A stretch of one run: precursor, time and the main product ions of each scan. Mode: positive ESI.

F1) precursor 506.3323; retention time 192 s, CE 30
- 54.057 = 39
- 55.356 = 41
- 65.711 = 50
- 74.755 = 42
- 88.111 = 100
- 124.682 = 45
- 141.537 = 42
- 345.821 = 42

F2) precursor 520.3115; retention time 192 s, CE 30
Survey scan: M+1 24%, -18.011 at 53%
- 57.794 = 99
- 58.691 = 84
- 88.112 = 100
- 94.881 = 89
- 497.939 = 84

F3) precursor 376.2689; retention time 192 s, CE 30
- 59.060 = 41
- 88.111 = 100
- 97.065 = 45
- 99.044 = 63
- 104.066 = 37
- 113.060 = 63
- 123.080 = 53
- 123.947 = 49
- 173.913 = 44
- 226.167 = 46
- 348.271 = 44

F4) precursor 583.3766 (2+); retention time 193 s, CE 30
- 123.117 = 23
- 166.159 = 8
- 184.170 = 9
- 190.132 = 7
- 202.108 = 18
- 216.122 = 40
- 245.152 = 8
- 284.684 = 26
- 285.184 = 11
- 298.200 = 15
- 325.721 = 8
- 334.728 = 20
- 335.229 = 9
- 375.768 = 30
- 406.262 = 8
- 426.274 = 23
- 476.317 = 49
- 476.817 = 29
- 499.304 = 8
- 533.334 = 14
- 533.831 = 19
- 583.381 = 100
- 585.376 = 11
- 868.554 = 13
- 869.558 = 9

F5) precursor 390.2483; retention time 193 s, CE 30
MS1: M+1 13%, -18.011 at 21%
- 88.112 = 99
- 141.831 = 100
- 145.095 = 78
- 337.056 = 88

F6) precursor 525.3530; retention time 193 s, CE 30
- 81.070 = 49
- 84.081 = 46
- 84.872 = 44
- 102.091 = 39
- 104.107 = 68
- 123.117 = 80
- 133.086 = 87
- 184.073 = 78
- 185.076 = 67
- 186.079 = 48
- 202.110 = 89
- 312.714 = 100

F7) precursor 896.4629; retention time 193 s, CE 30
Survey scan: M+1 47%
- 99.081 = 4
- 153.091 = 4
- 155.107 = 11
- 184.073 = 25
- 185.077 = 4
- 225.112 = 100
- 343.706 = 3
- 389.705 = 3
- 395.208 = 31
- 467.229 = 4
- 713.446 = 7

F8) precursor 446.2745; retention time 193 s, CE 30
- 81.873 = 28
- 88.112 = 100
- 102.128 = 38
- 350.989 = 31
- 430.898 = 32

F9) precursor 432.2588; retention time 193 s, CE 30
- 59.060 = 36
- 73.084 = 31
- 88.112 = 100
- 119.086 = 38

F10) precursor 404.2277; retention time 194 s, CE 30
- 67.007 = 45
- 77.951 = 50
- 88.112 = 100
- 111.081 = 51
- 113.059 = 53
- 169.085 = 55
- 190.022 = 45
- 375.128 = 48

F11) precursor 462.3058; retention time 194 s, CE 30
- 86.102 = 59
- 88.112 = 100
- 97.065 = 72
- 101.005 = 53
- 184.074 = 59
- 329.825 = 55
- 330.904 = 49

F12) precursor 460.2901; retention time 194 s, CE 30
- 59.060 = 46
- 88.112 = 50
- 111.117 = 50
- 119.085 = 100
- 263.172 = 40
- 450.212 = 40

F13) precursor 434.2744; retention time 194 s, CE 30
- 55.483 = 77
- 79.399 = 67
- 88.112 = 100
- 93.746 = 66
- 108.151 = 63
- 113.060 = 88
- 116.673 = 66
- 142.283 = 68
- 150.730 = 63
- 194.256 = 72
- 330.098 = 70

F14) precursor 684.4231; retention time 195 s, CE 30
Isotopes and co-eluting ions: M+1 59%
- 104.106 = 3
- 153.028 = 2
- 184.052 = 3
- 184.073 = 100
- 334.058 = 2
- 374.448 = 2
- 425.411 = 2
- 684.429 = 5

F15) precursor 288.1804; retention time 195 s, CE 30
- 88.076 = 53
- 106.086 = 100
- 112.728 = 21

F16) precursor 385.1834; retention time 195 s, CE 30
- 97.065 = 92
- 109.065 = 100
- 255.123 = 83

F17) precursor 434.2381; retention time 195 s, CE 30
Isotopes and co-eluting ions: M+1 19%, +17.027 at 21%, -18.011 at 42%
- 74.096 = 67
- 88.112 = 100
- 94.999 = 54
- 111.920 = 56
- 379.659 = 61

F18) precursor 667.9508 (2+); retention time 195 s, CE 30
- 166.160 = 24
- 184.171 = 56
- 286.453 = 21
- 327.707 = 24
- 357.030 = 26
- 433.207 = 23
- 474.336 = 24
- 476.820 = 36
- 517.357 = 38
- 565.227 = 25
- 617.917 = 26
- 667.952 = 100
- 704.322 = 24
- 1050.721 = 28

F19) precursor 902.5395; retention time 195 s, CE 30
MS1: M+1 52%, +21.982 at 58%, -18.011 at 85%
- 143.969 = 2
- 172.075 = 2
- 184.052 = 4
- 184.073 = 100
- 692.779 = 2

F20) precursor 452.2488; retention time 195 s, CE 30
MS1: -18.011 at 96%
- 89.060 = 100
- 133.086 = 71
- 191.828 = 52
- 275.880 = 50
- 410.064 = 49

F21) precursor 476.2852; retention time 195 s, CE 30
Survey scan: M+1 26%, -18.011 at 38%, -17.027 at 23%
- 75.205 = 41
- 88.112 = 48
- 102.695 = 44
- 250.851 = 48
- 433.235 = 100

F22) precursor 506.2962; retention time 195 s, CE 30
- 78.055 = 66
- 88.112 = 100
- 99.044 = 93
- 183.811 = 68
- 239.140 = 60

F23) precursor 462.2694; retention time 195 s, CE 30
- 59.060 = 67
- 97.065 = 100
- 99.043 = 90
- 297.174 = 66
- 355.179 = 65
- 404.821 = 66
- 417.358 = 77

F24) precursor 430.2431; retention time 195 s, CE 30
- 88.112 = 100
- 105.045 = 54
- 115.118 = 48
- 149.002 = 45
- 237.875 = 46

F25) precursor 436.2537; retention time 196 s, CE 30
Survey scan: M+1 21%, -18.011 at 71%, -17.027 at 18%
- 61.957 = 90
- 97.065 = 91
- 136.848 = 89
- 334.018 = 88
- 389.927 = 100

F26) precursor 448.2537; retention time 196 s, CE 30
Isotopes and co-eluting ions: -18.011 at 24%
- 88.112 = 100
- 99.044 = 37
- 101.060 = 34
- 103.889 = 27
- 169.801 = 30
- 218.974 = 27
- 417.497 = 31

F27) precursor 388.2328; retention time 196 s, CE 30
- 88.112 = 100
- 123.034 = 22
- 148.966 = 22
- 184.073 = 64
- 320.814 = 23
- 359.957 = 20

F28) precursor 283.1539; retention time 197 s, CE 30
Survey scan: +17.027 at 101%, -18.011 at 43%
- 70.629 = 93
- 283.153 = 100

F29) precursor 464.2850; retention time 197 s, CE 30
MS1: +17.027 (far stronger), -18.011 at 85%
- 52.923 = 66
- 78.110 = 66
- 88.112 = 100
- 245.992 = 71

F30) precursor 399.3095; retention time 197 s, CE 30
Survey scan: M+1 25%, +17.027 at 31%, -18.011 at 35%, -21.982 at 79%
- 109.101 = 17
- 184.073 = 16
- 265.252 = 23
- 270.008 = 16
- 328.947 = 14
- 339.289 = 40
- 399.306 = 100

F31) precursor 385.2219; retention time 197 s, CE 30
- 50.311 = 68
- 65.267 = 58
- 88.112 = 100
- 102.725 = 61

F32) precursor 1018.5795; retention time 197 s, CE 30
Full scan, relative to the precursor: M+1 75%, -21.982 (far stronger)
- 123.117 = 14
- 159.193 = 7
- 166.160 = 49
- 298.201 = 100
- 298.242 = 10
- 581.378 = 56
- 864.557 = 29
- 1018.585 = 63

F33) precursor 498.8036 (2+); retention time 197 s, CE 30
- 115.039 = 7
- 123.117 = 49
- 143.093 = 4
- 159.065 = 7
- 166.159 = 5
- 176.092 = 5
- 184.133 = 17
- 202.107 = 28
- 216.123 = 85
- 217.126 = 8
- 242.139 = 4
- 245.150 = 5
- 250.154 = 6
- 264.667 = 3
- 284.185 = 12
- 284.683 = 72
- 285.184 = 24
- 291.193 = 19
- 291.695 = 5
- 297.690 = 7
- 298.200 = 10
- 324.217 = 3
- 327.228 = 3
- 367.260 = 6
- 391.743 = 100
- 392.245 = 40
- 404.751 = 4
- 416.227 = 5
- 485.285 = 20
- 486.291 = 4
- 498.803 = 46
- 528.326 = 7
- 699.406 = 23
- 700.406 = 7
- 742.445 = 9
- 743.448 = 3

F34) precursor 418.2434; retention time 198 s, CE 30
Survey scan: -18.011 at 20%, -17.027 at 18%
- 58.564 = 73
- 82.601 = 77
- 99.044 = 100
- 116.561 = 67
- 169.008 = 65
- 213.314 = 74
- 283.986 = 65

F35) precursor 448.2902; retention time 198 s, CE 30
- 58.005 = 47
- 83.906 = 35
- 88.112 = 100
- 131.857 = 43
- 241.920 = 42
- 384.238 = 39

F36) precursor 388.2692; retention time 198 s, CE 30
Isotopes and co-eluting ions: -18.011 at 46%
- 53.662 = 32
- 88.112 = 100
- 184.073 = 70
- 190.882 = 33

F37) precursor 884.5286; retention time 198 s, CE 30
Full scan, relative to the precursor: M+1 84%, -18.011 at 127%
- 100.106 = 3
- 104.107 = 4
- 135.991 = 2
- 184.052 = 5
- 184.073 = 100
- 592.037 = 3

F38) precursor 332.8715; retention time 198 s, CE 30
- 51.911 = 64
- 57.070 = 70
- 89.059 = 65
- 123.117 = 58
- 169.086 = 100
- 231.760 = 62
- 231.790 = 56
- 281.959 = 74

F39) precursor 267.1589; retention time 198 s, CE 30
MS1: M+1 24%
- 123.080 = 100
- 169.087 = 83
- 169.888 = 70
- 213.025 = 71

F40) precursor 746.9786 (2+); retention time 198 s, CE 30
- 161.490 = 7
- 184.073 = 100
- 185.076 = 13
- 216.123 = 28
- 408.267 = 7
- 433.937 = 7
- 466.678 = 7
- 639.919 = 23
- 640.424 = 10
- 710.117 = 8
- 746.982 = 67
- 1014.140 = 7
- 1061.556 = 7
- 1195.751 = 10
- 1272.277 = 7
- 1309.797 = 9
- 1374.877 = 8

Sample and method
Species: Caenorhabditis elegans
Acquired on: Thermo Orbitrap ID-X Tribrid
Medium: NGM plates with OP50, 51 mM NaCl
Time: day 1 adult
Material: whole worms (day 1 adults)
Method: positive mode lipidomics, C18
Genotype: osm-8(dr170) mutant
This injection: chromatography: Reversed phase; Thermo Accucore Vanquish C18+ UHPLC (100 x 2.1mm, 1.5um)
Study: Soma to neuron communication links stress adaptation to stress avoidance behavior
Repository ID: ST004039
